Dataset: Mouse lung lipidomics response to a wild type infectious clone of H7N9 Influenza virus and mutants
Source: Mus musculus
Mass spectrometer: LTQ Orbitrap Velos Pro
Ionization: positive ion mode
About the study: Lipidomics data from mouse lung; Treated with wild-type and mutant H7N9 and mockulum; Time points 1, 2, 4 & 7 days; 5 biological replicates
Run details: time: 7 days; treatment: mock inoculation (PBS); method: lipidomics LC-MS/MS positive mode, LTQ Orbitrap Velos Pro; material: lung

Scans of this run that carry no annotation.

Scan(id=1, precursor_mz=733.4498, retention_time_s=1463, peak_mz=[716.5812, 715.5771, 698.3007, 697.3704, 677.4818, 676.3802, 673.8069, 671.4772, 657.4601, 645.2980, 635.4575, 617.3638, 610.0889, 604.3532, 603.4519, 593.3984, 548.4915, 515.1910, 498.8324, 437.3326, 185.0240, 183.9910], intensity=[25, 13, 4, 4, 6, 5, 3, 4, 3, 3, 10, 8, 5, 3, 3, 4, 5, 4, 3, 4, 20, 100])

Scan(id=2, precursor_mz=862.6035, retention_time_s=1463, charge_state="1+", peak_mz=[775.5219, 677.5460, 655.5652, 637.0106, 620.5399, 531.8859, 487.4325, 437.4336, 415.4562, 396.0184, 331.0374, 211.1380, 207.9967, 184.0719, 120.9658, 100.0214], intensity=[16, 23, 22, 5, 6, 5, 5, 5, 5, 6, 5, 5, 100, 48, 17, 5])

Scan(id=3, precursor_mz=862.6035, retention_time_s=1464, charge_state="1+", peak_mz=[844.7026, 818.6555, 817.6289, 817.0098, 775.6486, 761.4784, 677.6982, 655.7168], intensity=[8, 3, 100, 5, 8, 11, 13, 5])

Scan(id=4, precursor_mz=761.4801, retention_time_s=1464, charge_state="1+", peak_mz=[207.1366, 191.1420, 185.0761, 184.0723, 151.0748, 149.0954, 135.0800], intensity=[7, 31, 12, 100, 9, 2, 3])

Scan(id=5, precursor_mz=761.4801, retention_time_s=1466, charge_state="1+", peak_mz=[744.5410, 743.5038, 716.4595, 715.4039, 705.4147, 702.5151, 701.6165, 699.3978, 698.3958, 660.3840, 642.3752, 604.3430, 576.5320, 548.1772, 506.2699, 505.2863, 410.1890, 207.1475, 185.0647, 183.9950], intensity=[2, 7, 100, 4, 2, 2, 3, 3, 84, 9, 7, 4, 5, 11, 3, 2, 6, 8, 3, 11])

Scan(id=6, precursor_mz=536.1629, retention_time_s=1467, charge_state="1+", peak_mz=[476.8688, 417.8535, 415.0344, 359.0265, 355.0678, 344.9746, 341.0161, 326.9635, 299.0602, 281.0497, 239.0938, 225.0412, 223.0621, 221.0829, 184.0721, 167.0544, 149.0441, 147.0650, 104.1065, 100.1116], intensity=[2, 3, 40, 13, 2, 26, 11, 6, 100, 76, 5, 4, 10, 12, 3, 13, 60, 5, 7, 2])

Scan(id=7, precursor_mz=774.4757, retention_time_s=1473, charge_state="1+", peak_mz=[758.4836, 757.4728, 756.5251, 742.4701, 738.6112, 729.5411, 718.5282, 716.4091, 715.6029, 714.3624, 712.7520, 698.7196, 687.4048, 653.4259, 633.6675, 632.7515, 631.6222, 589.6062, 534.4543, 390.2404, 339.3037, 184.1775], intensity=[4, 20, 100, 4, 8, 10, 8, 23, 16, 7, 5, 4, 5, 8, 7, 6, 7, 36, 7, 5, 4, 15])

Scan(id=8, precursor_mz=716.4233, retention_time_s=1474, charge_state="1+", peak_mz=[699.5297, 698.5620, 672.3303, 671.3827, 670.4163, 660.3859, 654.4438, 653.4565, 618.5325, 617.5295, 609.3981, 604.4346, 575.3901, 548.2149, 531.5245, 511.1593, 510.2496, 508.3953, 410.1828, 207.0565, 191.2406, 184.0345], intensity=[7, 12, 3, 100, 11, 9, 2, 5, 4, 3, 2, 2, 4, 7, 2, 3, 2, 3, 18, 10, 2, 4])

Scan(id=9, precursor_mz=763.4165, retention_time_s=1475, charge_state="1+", peak_mz=[745.5449, 744.5037, 727.2201, 725.5691, 718.5480, 717.3782, 704.5105, 700.4502, 699.6294, 687.3203, 662.5845, 661.1255, 653.5504, 578.5792, 577.5417, 561.4711, 549.2648, 508.5976, 280.8945, 194.8194, 184.9345, 184.0407], intensity=[14, 4, 2, 3, 31, 5, 3, 28, 4, 3, 2, 3, 3, 100, 15, 2, 3, 2, 3, 2, 3, 20])

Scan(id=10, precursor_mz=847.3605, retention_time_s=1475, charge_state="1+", peak_mz=[791.0621, 717.2530, 662.5793, 449.2114, 356.2473, 223.9237, 209.0507, 195.0347, 185.0762, 184.0719, 153.9087, 147.9905, 128.1662, 118.8430, 116.9674], intensity=[8, 35, 7, 8, 6, 7, 54, 100, 11, 98, 7, 6, 5, 6, 91])

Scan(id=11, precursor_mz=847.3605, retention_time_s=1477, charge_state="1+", peak_mz=[829.5723, 828.5303, 815.4712, 811.6697, 797.5729, 787.6713, 729.4945, 728.4841, 718.4214, 717.2878, 715.3091, 662.5883, 653.2949, 641.1873, 606.6195, 565.1516, 564.2085, 563.1926, 447.1211, 369.1005, 208.9357, 194.9178], intensity=[29, 4, 15, 10, 5, 5, 5, 4, 4, 22, 4, 19, 100, 10, 4, 4, 7, 5, 4, 26, 14, 38])

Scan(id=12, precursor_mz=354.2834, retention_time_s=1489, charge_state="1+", peak_mz=[337.2314, 336.2186, 309.2173, 267.0735, 175.0944, 103.0677], intensity=[36, 11, 4, 4, 79, 100])

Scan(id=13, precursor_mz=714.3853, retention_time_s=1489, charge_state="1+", peak_mz=[669.3278, 613.2653, 557.2023, 369.1806, 313.1182, 283.1076, 245.0903, 219.1729, 184.0719, 181.0245], intensity=[91, 100, 28, 58, 11, 6, 3, 3, 14, 5])

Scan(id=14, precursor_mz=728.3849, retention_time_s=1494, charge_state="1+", peak_mz=[722.3511, 711.6964, 710.6245, 692.4680, 683.3981, 672.4030, 670.4365, 669.5516, 668.7980, 665.7097, 655.4795, 654.4637, 652.4054, 640.7414, 630.7030, 629.8033, 608.8375, 546.3535, 543.4923, 453.4434, 403.2548, 390.3922], intensity=[15, 17, 91, 21, 25, 13, 100, 74, 47, 32, 80, 23, 16, 15, 70, 15, 17, 20, 30, 12, 11, 16])

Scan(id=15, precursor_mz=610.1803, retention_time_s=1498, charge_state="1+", peak_mz=[418.9932, 415.0347, 400.9832, 355.0683, 344.9754, 299.0604, 285.0083, 281.0499, 266.9977, 239.0937, 225.0416, 221.0833, 184.0731, 167.0550, 149.0442], intensity=[6, 8, 12, 100, 4, 21, 29, 14, 5, 12, 3, 28, 2, 4, 16])

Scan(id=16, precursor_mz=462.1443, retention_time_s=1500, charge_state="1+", peak_mz=[445.1257, 444.3522, 443.4222, 426.3097, 417.3195, 399.1454, 332.2541], intensity=[100, 15, 5, 2, 6, 11, 3])

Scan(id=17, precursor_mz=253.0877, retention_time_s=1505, peak_mz=[236.2058, 235.2131, 225.0984, 217.1396, 210.9722, 207.1517, 197.1774, 194.9756, 193.1023, 189.1571, 183.1808, 177.1133, 175.1517, 168.9543, 167.0048, 165.1355, 151.0800, 148.9990, 125.0550, 123.1333, 111.0713, 109.1427], intensity=[5, 100, 5, 19, 64, 10, 5, 45, 17, 4, 6, 3, 4, 10, 2, 3, 3, 2, 2, 8, 5, 3])

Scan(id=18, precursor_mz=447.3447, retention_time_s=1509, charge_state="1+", peak_mz=[447.3385, 431.9179, 431.1021, 430.3727, 429.2755, 412.2587, 411.2688, 402.2464, 391.2429, 389.8845, 389.0246, 387.0512, 384.2286, 373.2444, 343.1039, 307.1532, 294.3018, 289.8184, 289.0738, 287.9746, 148.9836, 141.0869], intensity=[13, 2, 84, 18, 44, 3, 11, 9, 4, 6, 5, 12, 4, 2, 9, 54, 5, 4, 100, 9, 8, 86])

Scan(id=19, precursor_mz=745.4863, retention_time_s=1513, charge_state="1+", peak_mz=[191.1419, 184.0719, 163.1477, 149.0952, 135.0798], intensity=[100, 16, 4, 5, 14])

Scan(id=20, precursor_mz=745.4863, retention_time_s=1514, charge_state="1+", peak_mz=[728.5068, 727.4923, 700.3910, 687.4473, 686.5692, 660.3676, 647.3423, 645.4836, 644.2744, 629.5809, 604.6254, 588.1952, 532.1684, 508.2918, 466.1198, 452.2088, 410.1839, 396.1327, 325.2899, 269.1611, 191.0616, 183.9922], intensity=[5, 19, 100, 3, 5, 2, 5, 3, 76, 4, 4, 34, 24, 12, 3, 4, 31, 2, 5, 3, 46, 2])

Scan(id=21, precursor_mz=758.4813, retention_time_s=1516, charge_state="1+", peak_mz=[742.2368, 741.4238, 740.6460, 706.7728, 699.6829, 698.5889, 682.4125, 679.5088, 673.1677, 664.6023, 662.6510, 573.5709, 504.2516, 503.0640, 483.4297, 429.1156, 367.7155, 355.1207, 340.9621, 281.0154, 265.0912, 184.0055], intensity=[6, 7, 37, 7, 11, 8, 6, 5, 6, 6, 5, 10, 8, 79, 5, 40, 5, 16, 16, 80, 5, 100])

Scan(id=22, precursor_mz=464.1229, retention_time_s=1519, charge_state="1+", peak_mz=[447.1502, 446.3641, 445.3975, 428.4685, 427.6955, 420.2856, 419.3030, 408.3545, 406.3510, 405.3980, 404.4227, 403.3505, 401.2055, 390.3391, 376.3204, 375.3275, 357.3226, 334.2124, 304.1116, 181.0961, 141.1704, 113.1259], intensity=[100, 65, 45, 3, 3, 3, 59, 7, 4, 4, 9, 11, 10, 6, 4, 3, 4, 5, 3, 3, 4, 7])

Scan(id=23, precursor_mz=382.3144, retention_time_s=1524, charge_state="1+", peak_mz=[365.2366, 364.3751, 347.3663, 337.2587, 336.3913, 325.2605, 323.1830, 322.1959, 319.3603, 308.2624, 294.3344, 265.1992, 252.3014, 222.2467, 210.1674, 175.0310, 109.1384, 103.0852, 100.1322], intensity=[19, 50, 4, 33, 6, 2, 3, 9, 4, 2, 2, 3, 4, 2, 3, 54, 3, 100, 3])

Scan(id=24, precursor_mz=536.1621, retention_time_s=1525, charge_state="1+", peak_mz=[476.8683, 417.8541, 415.0350, 359.0273, 355.0688, 344.9747, 341.0166, 326.9641, 299.0605, 281.0499, 239.0939, 225.0417, 223.0625, 221.0832, 167.0546, 149.0442, 147.0651, 100.1119], intensity=[3, 3, 47, 15, 3, 23, 9, 6, 100, 77, 5, 4, 10, 13, 12, 56, 3, 2])

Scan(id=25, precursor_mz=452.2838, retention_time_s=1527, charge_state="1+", peak_mz=[443.1200, 435.3598, 434.3546, 417.3003, 416.4552, 407.2587, 394.3523, 392.2589, 391.1303, 389.3863, 367.1516, 364.3992, 352.0881, 331.3376, 295.1442, 279.2186, 258.1295, 191.0992, 113.0374], intensity=[2, 28, 35, 3, 3, 100, 4, 6, 2, 12, 3, 3, 3, 2, 4, 3, 11, 3, 2])

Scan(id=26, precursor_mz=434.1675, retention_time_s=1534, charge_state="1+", peak_mz=[432.1084, 416.3145, 385.1166, 299.0626, 250.1970, 237.0781, 208.8499, 163.0599, 134.1055, 123.0798, 100.1120, 98.9838, 95.0854], intensity=[3, 2, 2, 2, 2, 100, 2, 13, 2, 3, 3, 11, 3])

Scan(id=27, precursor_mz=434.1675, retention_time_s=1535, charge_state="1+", peak_mz=[417.2271, 416.4840, 415.3016, 389.3246, 385.1025, 371.1785, 322.9104, 322.0149, 236.9855], intensity=[21, 11, 3, 4, 100, 3, 3, 2, 33])

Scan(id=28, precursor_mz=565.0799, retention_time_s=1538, peak_mz=[557.1858, 548.4774, 547.5122, 546.5208, 534.7623, 529.4474, 520.5476, 519.6162, 507.4680, 505.4323, 504.4810, 491.3031, 476.9805, 467.4194, 451.3795, 449.3303, 444.2105, 382.4590, 371.0422, 355.3473, 351.2932, 341.1821], intensity=[5, 15, 58, 42, 4, 6, 9, 5, 8, 18, 6, 13, 9, 6, 4, 5, 5, 6, 100, 6, 5, 6])

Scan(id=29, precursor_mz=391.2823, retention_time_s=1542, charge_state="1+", peak_mz=[373.2815, 331.2177, 279.1426, 260.9899, 166.9795, 149.0064, 113.0658, 71.0996], intensity=[11, 2, 97, 25, 20, 100, 28, 13])

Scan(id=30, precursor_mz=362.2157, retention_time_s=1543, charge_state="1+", peak_mz=[346.2029, 345.3011, 327.1229, 317.2611, 307.1353, 305.1145, 304.0000, 303.0181, 300.1326, 265.1154, 251.2366, 247.0275, 237.2190, 235.1235, 233.1279, 195.0882, 169.1168, 165.1584, 148.9165, 99.0763], intensity=[5, 34, 4, 5, 9, 5, 3, 5, 4, 15, 3, 100, 2, 3, 3, 3, 3, 2, 19, 34])

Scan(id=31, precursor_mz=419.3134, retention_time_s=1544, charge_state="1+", peak_mz=[402.2711, 401.3458, 384.3985, 375.3540, 374.2735, 363.2730, 361.7057, 359.2593, 356.2449, 355.4230, 343.0019, 331.3441, 307.1909, 293.2121, 275.0924, 265.3197, 203.2288, 195.1622, 167.0682, 149.0054, 127.1181, 123.0998], intensity=[11, 54, 5, 7, 12, 12, 4, 6, 5, 4, 4, 4, 5, 36, 100, 10, 4, 4, 6, 13, 59, 4])

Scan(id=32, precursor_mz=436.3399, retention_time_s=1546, peak_mz=[419.3402, 418.4217, 417.6552, 392.0948, 391.2800, 387.1316, 386.2306, 373.2733, 324.9491, 239.1450, 238.0558, 237.1364, 100.1193], intensity=[18, 15, 3, 3, 100, 45, 2, 3, 2, 7, 3, 4, 2])

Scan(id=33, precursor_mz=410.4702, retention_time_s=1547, peak_mz=[393.9796, 393.3221, 392.3979, 382.6854, 376.3326, 375.4047, 374.3660, 369.2017, 365.2914, 352.2861, 351.3758, 350.2453, 347.3378, 336.0698, 329.3087, 298.1268, 297.1306, 295.3692, 280.3443, 217.0025, 184.9378, 123.0669], intensity=[5, 33, 79, 7, 5, 15, 8, 11, 35, 5, 12, 19, 9, 5, 8, 26, 17, 6, 10, 100, 6, 6])

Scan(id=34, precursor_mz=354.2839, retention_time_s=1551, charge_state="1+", peak_mz=[337.2050, 336.2381, 309.1895, 266.9850, 175.0379, 103.0348], intensity=[35, 9, 4, 6, 73, 100])

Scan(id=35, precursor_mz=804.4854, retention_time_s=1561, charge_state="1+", peak_mz=[787.6539, 786.5779, 773.5537, 757.5331, 745.5818, 716.5842, 663.5890, 654.5574, 619.5691, 605.6425, 184.0107], intensity=[4, 15, 28, 7, 7, 2, 3, 2, 100, 12, 4])

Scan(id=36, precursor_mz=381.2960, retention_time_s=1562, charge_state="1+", peak_mz=[364.2744, 363.2845, 353.4053, 346.2636, 345.2628, 340.3755, 336.3287, 335.3313, 325.2630, 321.2437, 309.1469, 307.2380, 299.1232, 285.3036, 269.0845, 268.1845, 265.2433, 249.1824, 247.1533, 195.0983, 181.1799, 109.1237], intensity=[10, 100, 4, 6, 12, 3, 5, 7, 35, 8, 3, 3, 3, 4, 25, 3, 3, 2, 3, 3, 3, 4])

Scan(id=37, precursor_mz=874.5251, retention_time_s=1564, peak_mz=[857.5759, 856.5653, 842.6600, 838.7692, 829.5808, 816.8600, 815.7074, 814.7225, 789.5862, 787.5820, 773.6831, 756.4619, 733.6791, 714.6196, 689.7152, 672.1101, 653.4004, 601.6803, 586.4529, 578.4608, 575.6813, 184.0928], intensity=[6, 41, 9, 9, 5, 6, 10, 10, 5, 15, 11, 6, 7, 5, 100, 5, 4, 5, 6, 5, 7, 6])

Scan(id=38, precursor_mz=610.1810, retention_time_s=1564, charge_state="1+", peak_mz=[425.3257, 418.9937, 415.0341, 400.9828, 355.0679, 344.9741, 311.2928, 299.0603, 285.0082, 281.0497, 268.9782, 266.9969, 239.0936, 225.0402, 221.0831, 184.0730, 167.0548, 149.0440], intensity=[2, 8, 8, 12, 100, 5, 13, 22, 42, 17, 2, 5, 15, 2, 31, 2, 4, 20])

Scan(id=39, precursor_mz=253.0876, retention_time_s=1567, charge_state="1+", peak_mz=[236.2199, 235.1607, 225.2217, 217.1887, 211.0113, 207.1625, 197.1108, 196.1849, 195.0795, 193.0524, 191.0855, 181.1551, 179.2085, 177.1605, 175.1084, 169.1019, 165.2138, 151.1795, 137.1401, 123.0743, 111.0753, 99.0785], intensity=[7, 100, 3, 20, 44, 10, 8, 4, 33, 9, 2, 3, 3, 3, 5, 7, 3, 4, 4, 2, 2, 4])

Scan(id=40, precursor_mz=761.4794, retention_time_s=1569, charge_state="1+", peak_mz=[744.5294, 743.6222, 716.6069, 688.4432, 687.8063, 687.0326, 663.5624, 660.5077, 632.4969, 631.6765, 589.5590, 576.6060, 506.1396, 478.9214, 341.3027, 283.0821, 282.0833, 281.1764, 219.1551, 203.1231, 185.1167, 184.0297], intensity=[23, 20, 5, 15, 3, 4, 3, 4, 8, 4, 9, 16, 5, 3, 3, 4, 4, 7, 100, 14, 8, 35])

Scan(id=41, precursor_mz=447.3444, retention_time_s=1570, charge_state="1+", peak_mz=[432.0901, 431.1147, 430.2536, 429.2621, 411.3418, 403.2206, 402.3395, 401.2728, 389.3318, 384.2630, 354.4355, 343.0729, 342.1299, 307.2508, 305.6661, 289.7708, 289.0826, 287.3487, 181.0644, 149.1358, 141.0426, 85.0542], intensity=[6, 90, 13, 56, 7, 5, 9, 3, 6, 5, 3, 5, 3, 35, 4, 3, 100, 4, 5, 7, 81, 16])

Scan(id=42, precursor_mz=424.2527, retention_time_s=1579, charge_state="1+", peak_mz=[415.4524, 407.2540, 406.3019, 383.3537, 379.3667, 378.3842, 367.3787, 366.2930, 364.3384, 362.2929, 361.4227, 350.4216, 343.3228, 327.1980, 326.3174, 312.3359, 303.1196, 301.1000, 295.2024, 294.2738, 227.2647, 151.0848], intensity=[11, 77, 100, 16, 75, 9, 7, 14, 20, 8, 36, 16, 8, 15, 8, 7, 8, 8, 7, 10, 7, 7])

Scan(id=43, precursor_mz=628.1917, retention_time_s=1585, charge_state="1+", peak_mz=[611.2440, 610.3531, 593.1785, 445.1192, 388.9804, 371.0858, 355.0296, 342.4065, 341.4186, 297.1432, 241.0151, 223.0031, 206.9352], intensity=[7, 7, 29, 35, 5, 100, 24, 4, 14, 5, 5, 36, 7])

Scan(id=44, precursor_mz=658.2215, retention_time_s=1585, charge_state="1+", peak_mz=[595.1834, 594.3455, 579.2703, 447.1762, 446.1365, 445.1498, 431.1588, 391.1366, 373.1201, 372.1686, 371.1246, 357.1229, 356.1194, 355.1078, 299.2234, 297.1659, 225.0608, 224.0235, 223.0557, 209.0070, 208.0736, 206.9915], intensity=[31, 5, 3, 45, 10, 16, 3, 4, 100, 34, 55, 36, 13, 23, 2, 4, 13, 10, 22, 4, 2, 8])

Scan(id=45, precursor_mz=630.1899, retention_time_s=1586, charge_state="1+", peak_mz=[613.3973, 612.4454, 595.0992, 566.7426, 447.1175, 446.1469, 445.2392, 373.1384, 372.1807, 371.0918, 357.0820, 356.1330, 355.1807, 299.0478, 297.1311, 241.0664, 225.0351, 224.0340, 222.9965, 208.9855, 208.0037, 207.0470], intensity=[14, 31, 85, 6, 66, 16, 10, 100, 41, 73, 31, 11, 7, 15, 8, 6, 28, 14, 46, 7, 6, 6])

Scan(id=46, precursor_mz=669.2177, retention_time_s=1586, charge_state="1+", peak_mz=[652.6351, 651.5809, 650.6823, 633.1978, 625.3506, 623.4460, 613.2769, 611.3796, 609.2958, 606.4673, 605.5217, 593.0106, 587.5538, 582.0873, 571.5543, 557.2619, 549.4492, 484.4330, 447.1191, 441.3649, 369.2855, 363.3532], intensity=[36, 65, 59, 24, 16, 29, 100, 35, 35, 20, 23, 22, 18, 28, 73, 20, 19, 30, 19, 18, 32, 20])

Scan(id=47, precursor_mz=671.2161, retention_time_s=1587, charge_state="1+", peak_mz=[654.5895, 653.6152, 652.5161, 628.5070, 615.3713, 614.3098, 613.5601, 612.8228, 611.6564, 608.6061, 607.6188, 595.4929, 574.5001, 573.5504, 572.4930, 551.4846, 535.2097, 527.3389, 459.3952, 403.3130, 385.2693, 333.3120], intensity=[35, 95, 57, 40, 20, 20, 36, 27, 33, 39, 57, 30, 21, 100, 27, 18, 22, 17, 20, 19, 18, 19])

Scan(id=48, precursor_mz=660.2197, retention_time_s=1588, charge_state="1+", peak_mz=[597.2687, 596.5125, 449.1014, 448.1647, 447.1164, 433.0921, 375.0928, 374.0852, 373.0822, 372.1145, 371.1619, 359.0421, 358.1166, 357.0293, 356.0831, 299.1255, 227.1098, 225.0020, 224.0563, 223.0381, 208.9879, 206.9849], intensity=[44, 8, 46, 15, 30, 5, 75, 43, 100, 35, 18, 25, 23, 43, 12, 6, 7, 22, 13, 16, 11, 6])

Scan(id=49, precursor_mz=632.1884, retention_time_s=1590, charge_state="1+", peak_mz=[615.2902, 614.5094, 613.7066, 597.1847, 596.1254, 533.5286, 449.1393, 448.1954, 447.2032, 446.2574, 375.1843, 374.1369, 373.1308, 372.1091, 371.1758, 359.0847, 357.1401, 356.2208, 227.1043, 225.1004, 224.0235, 223.0762], intensity=[17, 47, 20, 100, 12, 12, 65, 21, 33, 11, 99, 38, 80, 20, 23, 31, 28, 11, 17, 32, 20, 32])

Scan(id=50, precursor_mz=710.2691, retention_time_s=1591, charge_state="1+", peak_mz=[693.3181, 692.0138, 679.3922, 666.6407, 665.5176, 652.6086, 650.0248, 647.3102, 623.4130, 612.4926, 599.2482, 594.2394, 593.5568, 577.2394, 563.6721, 536.8608, 525.3584, 479.7225, 473.4587, 371.2059, 355.1062, 311.3299], intensity=[30, 100, 16, 68, 74, 26, 27, 55, 29, 21, 30, 22, 28, 21, 28, 26, 42, 19, 17, 57, 29, 16])

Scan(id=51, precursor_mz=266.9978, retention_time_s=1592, peak_mz=[266.9977, 251.9747, 250.9657, 249.1838, 169.0850, 98.9836], intensity=[100, 1, 2, 1, 1, 1])

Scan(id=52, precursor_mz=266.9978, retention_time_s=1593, peak_mz=[249.9956, 249.1277, 248.2048, 231.1732, 225.1790, 223.1505, 221.1446, 213.1171, 211.0427, 209.0868, 207.0858, 197.2206, 193.0897, 191.0956, 179.2069, 173.1838, 169.1285, 165.1154, 141.1407, 137.0929, 123.0512, 99.0522], intensity=[6, 100, 9, 11, 10, 8, 16, 4, 22, 15, 9, 3, 9, 5, 3, 5, 11, 3, 4, 5, 8, 6])

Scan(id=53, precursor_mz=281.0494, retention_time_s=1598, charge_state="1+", peak_mz=[265.0706, 264.2438, 263.1833, 262.1769, 253.1551, 245.1501, 239.1670, 235.2468, 223.2201, 221.2278, 220.2740, 211.2188, 207.1722, 193.2340, 170.9553, 169.1392, 165.1062, 127.1321, 125.1514, 123.1318, 113.0374, 109.0153], intensity=[2, 7, 100, 8, 4, 13, 8, 8, 6, 37, 2, 5, 11, 5, 2, 5, 3, 3, 3, 4, 3, 3])

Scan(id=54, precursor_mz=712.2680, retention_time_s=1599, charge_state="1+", peak_mz=[694.5050, 682.4283, 677.3043, 667.6176, 666.6112, 653.8110, 652.5532, 651.6934, 649.6610, 648.8798, 631.6373, 625.3556, 614.6526, 613.5265, 595.4434, 587.5580, 571.4459, 527.5521, 521.7888, 372.0938, 356.1660, 349.3204], intensity=[100, 20, 23, 50, 20, 20, 32, 20, 24, 24, 34, 44, 54, 32, 31, 24, 42, 36, 24, 19, 20, 20])

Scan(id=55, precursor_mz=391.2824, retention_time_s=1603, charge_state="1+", peak_mz=[346.3295, 307.2526, 289.1586, 279.9578, 279.1616, 261.7571, 261.0800, 251.1060, 247.1804, 233.0830, 167.0161, 148.9922, 141.0934, 113.0842, 85.0977], intensity=[2, 2, 8, 3, 100, 3, 69, 8, 2, 29, 21, 93, 11, 65, 12])

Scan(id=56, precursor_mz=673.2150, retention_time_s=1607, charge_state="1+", peak_mz=[656.6472, 655.5722, 654.6863, 638.4730, 637.6063, 627.6030, 615.3672, 613.3743, 610.4188, 597.1547, 595.3057, 585.5372, 578.0997, 575.5504, 574.6079, 573.7861, 543.4583, 527.3375, 325.2347, 309.1910, 297.1675, 227.1017], intensity=[39, 100, 24, 26, 16, 14, 17, 21, 15, 12, 14, 10, 12, 13, 21, 11, 9, 9, 10, 9, 10, 10])

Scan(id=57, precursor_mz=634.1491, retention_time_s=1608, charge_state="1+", peak_mz=[617.5370, 616.5328, 615.5637], intensity=[100, 83, 31])

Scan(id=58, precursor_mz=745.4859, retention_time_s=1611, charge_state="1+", peak_mz=[729.2703, 728.4927, 727.4714, 709.6438, 672.3717, 671.1805, 660.2273, 647.6560, 616.3889, 604.4373, 560.3920, 504.2541, 219.0563, 203.1003, 184.0536], intensity=[3, 53, 16, 2, 9, 3, 2, 9, 3, 3, 3, 2, 100, 5, 3])

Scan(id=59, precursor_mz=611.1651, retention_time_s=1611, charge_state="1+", peak_mz=[420.9940, 417.0344, 402.9803, 357.0657, 356.0689, 355.0676, 311.2952, 301.0583, 300.0588, 299.0611, 287.0050, 286.0083, 285.0086, 283.0483, 282.0493, 281.0504, 241.0895, 239.0931, 223.0798, 222.0833, 221.0835, 149.0438], intensity=[5, 13, 14, 100, 40, 59, 5, 13, 6, 14, 23, 10, 27, 10, 6, 10, 7, 13, 8, 9, 25, 21])

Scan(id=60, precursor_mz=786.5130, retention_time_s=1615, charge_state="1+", peak_mz=[771.2198, 769.7759, 768.5864, 750.5242, 743.8351, 741.5658, 728.6245, 727.5735, 725.5670, 723.4283, 719.8221, 688.5123, 645.5077, 614.6161, 609.8293, 604.7014, 601.5286, 600.6216, 477.3803, 473.0985, 399.1123, 184.0065], intensity=[7, 12, 34, 4, 4, 5, 9, 11, 4, 3, 3, 10, 7, 4, 4, 3, 100, 5, 4, 6, 10, 34])

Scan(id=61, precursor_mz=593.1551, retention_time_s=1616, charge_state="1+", peak_mz=[585.0527, 584.4127, 577.3032, 575.5110, 574.7791, 557.4052, 548.5060, 547.5218, 535.5097, 534.5962, 533.4818, 532.7292, 530.5664, 519.4982, 495.4359, 491.3591, 463.4513, 399.3641, 371.1127, 355.1241, 309.1884, 194.9664], intensity=[29, 15, 17, 93, 75, 16, 17, 30, 22, 11, 48, 13, 14, 23, 29, 13, 20, 24, 12, 100, 12, 23])

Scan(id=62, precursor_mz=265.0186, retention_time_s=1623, peak_mz=[248.1815, 247.2133, 229.1696, 223.1162, 220.9607, 219.1091, 209.1147, 206.9482, 205.1042, 191.1298, 179.2270, 177.0534, 167.0558, 163.1027, 152.9887, 151.1516, 149.0114, 137.0580, 135.1498, 125.0904, 121.1203, 97.1221], intensity=[9, 100, 17, 10, 4, 10, 3, 5, 7, 5, 4, 4, 4, 4, 4, 7, 7, 4, 4, 3, 3, 7])

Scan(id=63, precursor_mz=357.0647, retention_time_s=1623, peak_mz=[357.0660, 341.0349, 299.0437, 287.0053, 286.0085, 285.0083, 270.9740, 268.9950, 266.9975], intensity=[82, 4, 2, 100, 16, 23, 5, 14, 5])
